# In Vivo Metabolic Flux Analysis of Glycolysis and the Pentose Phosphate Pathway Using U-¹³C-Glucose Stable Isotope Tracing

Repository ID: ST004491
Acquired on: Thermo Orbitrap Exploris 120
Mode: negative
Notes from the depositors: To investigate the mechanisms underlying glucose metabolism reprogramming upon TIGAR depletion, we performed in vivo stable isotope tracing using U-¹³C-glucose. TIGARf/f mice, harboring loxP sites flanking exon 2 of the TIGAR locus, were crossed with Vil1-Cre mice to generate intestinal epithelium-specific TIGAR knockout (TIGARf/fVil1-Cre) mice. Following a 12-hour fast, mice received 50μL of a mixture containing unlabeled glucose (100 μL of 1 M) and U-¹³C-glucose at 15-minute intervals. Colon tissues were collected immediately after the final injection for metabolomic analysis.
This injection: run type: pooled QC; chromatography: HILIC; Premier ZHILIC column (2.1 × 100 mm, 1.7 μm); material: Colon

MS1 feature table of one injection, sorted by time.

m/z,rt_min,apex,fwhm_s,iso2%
478.0684,2.46,2.6e5,3,4
427.0712,2.46,1.4e5,3,33
451.1173,2.46,1.2e5,3,-
551.0634,2.46,9.1e4,3,-
504.2635,2.46,5.7e4,4,-
405.0700,2.46,5.0e4,3,10
524.1136,2.46,4.6e4,3,-
392.1194,2.46,3.8e4,4,-
428.9963,2.46,3.7e4,3,32
390.0969,2.46,3.5e4,4,-
595.1847,2.46,3.3e4,3,-
571.1212,2.46,3.2e4,3,66
445.1288,2.46,3.1e4,3,-
729.1643,2.46,3.1e4,2,-
406.2719,2.46,3.1e4,5,-
417.0462,2.47,2.7e5,3,-
418.0442,2.47,2.2e5,2,-
449.1941,2.47,1.4e5,3,-
475.1457,2.47,1.1e5,3,-
419.0415,2.47,1.1e5,3,12
391.0946,2.47,1.1e5,4,-
622.1341,2.47,1.0e5,2,-
522.1896,2.47,9.5e4,3,8
416.1678,2.47,9.2e4,3,17
548.1410,2.47,7.0e4,2,-
558.1475,2.47,5.2e4,3,14
821.2026,2.47,5.2e4,2,-
822.2012,2.47,4.8e4,2,-
894.1983,2.47,4.5e4,2,61
868.2483,2.47,4.2e4,2,-
525.0752,2.47,4.1e4,3,-
503.0919,2.47,3.9e4,2,-
574.1203,2.47,3.9e4,3,-
432.1454,2.47,3.8e4,3,-
399.0823,2.47,3.6e4,2,-
429.1543,2.47,3.6e4,3,-
497.1299,2.47,3.4e4,4,-
524.0775,2.47,3.3e4,2,-
587.0951,2.47,3.3e4,3,-
448.1964,2.47,3.3e4,3,-
541.0491,2.47,3.2e4,2,-
521.1915,2.47,3.2e4,3,-
533.0629,2.47,3.2e4,2,-
393.9628,2.57,5.7e4,11,-
411.9353,2.57,4.5e4,17,-
447.9023,2.58,3.0e4,10,-
405.0665,2.60,3.2e4,4,-
412.9337,2.61,4.0e4,16,-
481.0286,2.63,3.3e4,3,-
399.0230,2.64,2.9e5,3,-
398.0251,2.64,1.7e5,3,-
400.0210,2.64,7.6e4,3,13
565.1761,2.64,7.6e4,3,6
457.0764,2.64,7.5e4,3,-
440.0735,2.64,6.4e4,3,-
492.0117,2.64,5.7e4,2,-
473.0502,2.64,5.4e4,3,10
424.0960,2.64,5.0e4,3,16
514.9639,2.64,4.3e4,3,-
491.0136,2.64,4.3e4,2,-
515.9616,2.64,4.3e4,3,19
587.1584,2.64,3.4e4,2,-
453.1900,2.66,3.4e4,5,-
451.1741,2.66,3.2e4,5,-
438.0690,2.68,9.9e4,3,-
426.0513,2.69,3.1e5,3,4
402.0068,2.69,2.0e5,3,36
515.0821,2.69,1.1e5,3,-
527.0999,2.69,7.7e4,3,10
391.9856,2.69,7.0e4,3,9
391.1031,2.69,6.5e4,3,21
425.0534,2.69,5.7e4,4,-
503.0636,2.69,5.2e4,3,25
514.0842,2.69,4.2e4,3,-
413.0368,2.69,4.1e4,4,-
407.0806,2.69,4.0e4,3,-
401.0092,2.69,3.6e4,4,-
458.1701,2.69,3.3e4,3,-
395.0630,2.69,3.3e4,4,-
414.0345,2.70,2.1e5,3,8
405.2681,2.70,6.1e4,7,-
460.1762,2.71,3.8e4,5,-
420.8789,2.77,5.5e4,5,-
404.9046,2.77,4.6e4,5,-
403.9067,2.77,4.2e4,5,-
458.9891,2.77,3.1e4,4,-
459.9882,2.77,3.0e4,4,-
419.8810,2.78,5.2e4,5,-
452.9860,2.78,3.6e4,4,-
494.9384,2.78,3.4e4,4,-
584.9560,2.78,3.1e4,4,24
453.9839,2.79,6.2e4,4,7
493.9401,2.79,3.9e4,4,-
471.9568,2.79,6.9e4,4,-
437.0084,2.79,5.6e4,4,-
474.9653,2.79,3.6e4,5,-
423.9732,2.79,3.4e4,5,-
438.0064,2.80,1.2e5,4,19
472.9548,2.80,9.0e4,4,-
403.0713,2.80,3.6e4,4,-
407.9954,2.82,5.1e4,6,-
585.0411,2.83,9.6e4,3,42
427.2870,2.83,6.6e4,5,-
455.3184,2.83,6.1e4,5,-
550.0923,2.83,4.7e4,3,51
879.1863,2.83,4.3e4,3,45
844.2419,2.83,3.9e4,3,29
567.0761,2.83,3.9e4,2,-
529.1216,2.83,3.7e4,3,-
878.1886,2.83,3.3e4,2,-
438.0915,2.83,3.1e4,5,-
732.2382,2.84,9.7e4,3,20
468.1510,2.84,8.7e4,6,37
731.2392,2.84,8.2e4,3,-
935.3532,2.84,7.6e4,3,24
697.2886,2.84,4.5e4,3,-
754.2127,2.84,4.0e4,5,23
770.1906,2.84,4.0e4,4,-
934.3543,2.84,3.6e4,3,-
504.2634,2.84,3.0e4,6,-
900.4038,2.84,3.0e4,3,-
642.2054,2.85,8.5e4,4,11
870.3930,2.85,5.6e4,3,31
667.2781,2.85,4.6e4,3,18
789.1541,2.85,4.4e4,5,-
826.3558,2.85,4.3e4,4,18
904.3433,2.85,3.8e4,3,-
788.1565,2.85,3.8e4,5,-
759.1434,2.85,3.5e4,4,-
641.2070,2.85,3.3e4,4,-
701.2279,2.85,3.1e4,3,47
901.4866,2.86,2.5e5,3,15
698.3714,2.86,2.1e5,3,9
905.3423,2.86,5.3e4,3,23
432.1766,2.86,5.3e4,5,-
724.2075,2.86,4.9e4,4,-
740.1817,2.86,4.8e4,5,-
957.3291,2.86,3.5e4,4,-
1029.4703,2.86,3.2e4,4,-
845.3208,2.87,1.7e5,4,16
847.4316,2.87,9.4e4,3,40
815.3104,2.87,7.6e4,4,14
644.3164,2.87,7.4e4,4,29
810.3753,2.87,6.5e4,4,29
840.3825,2.87,5.9e4,4,29
844.3218,2.87,5.3e4,4,-
796.3479,2.87,5.2e4,4,-
875.3312,2.87,5.1e4,3,-
522.2056,2.87,4.9e4,3,-
983.4889,2.87,4.6e4,3,-
612.1944,2.87,4.2e4,4,-
927.3233,2.87,4.1e4,4,-
943.2973,2.87,3.9e4,4,25
874.4502,2.87,3.5e4,3,-
873.4555,2.87,3.4e4,3,-
1013.4946,2.87,3.4e4,4,28
780.3741,2.87,3.4e4,4,-
694.1977,2.87,3.2e4,4,-
814.3110,2.87,3.2e4,4,-
999.4626,2.87,3.2e4,3,-
668.3608,2.87,2.9e5,3,6
871.4760,2.87,2.5e5,3,-
399.1506,2.87,6.2e4,5,-
766.3375,2.87,5.9e4,3,-
1048.4361,2.87,4.6e4,3,-
750.3637,2.87,4.6e4,3,-
953.4788,2.87,3.9e4,3,-
670.3367,2.87,3.5e4,3,18
969.4524,2.87,3.5e4,3,-
937.4530,2.87,3.4e4,2,-
710.1718,2.87,3.3e4,4,-
439.0894,2.87,3.0e4,5,-
572.2558,2.88,4.6e4,3,-
410.1473,2.89,8.4e4,3,-
453.1896,2.89,3.9e4,2,-
397.1158,2.90,3.4e4,3,-
456.1723,2.91,1.3e5,4,-
400.1976,2.91,3.3e4,4,-
429.1362,2.93,1.6e5,3,6
393.9627,2.98,5.6e4,10,-
487.2372,2.98,3.4e4,6,-
405.2681,3.03,9.6e4,6,-
435.0434,3.03,4.7e4,4,-
451.0208,3.03,4.1e4,4,-
473.2827,3.03,3.9e4,6,-
468.9936,3.03,3.1e4,5,-
508.0786,3.03,3.0e4,3,-
407.1472,3.04,2.4e5,2,2
406.1493,3.04,5.0e4,3,-
492.1015,3.04,4.9e4,3,20
432.0931,3.04,4.2e4,4,-
416.0725,3.04,3.9e4,4,13
397.1443,3.04,3.7e4,3,-
504.2636,3.04,3.7e4,5,-
584.1070,3.04,3.6e4,3,15
641.1642,3.04,3.6e4,2,22
527.0498,3.04,3.5e4,4,-
400.0949,3.04,3.2e4,4,21
514.6729,3.05,1.2e5,23,-
423.0588,3.07,1.2e5,3,-
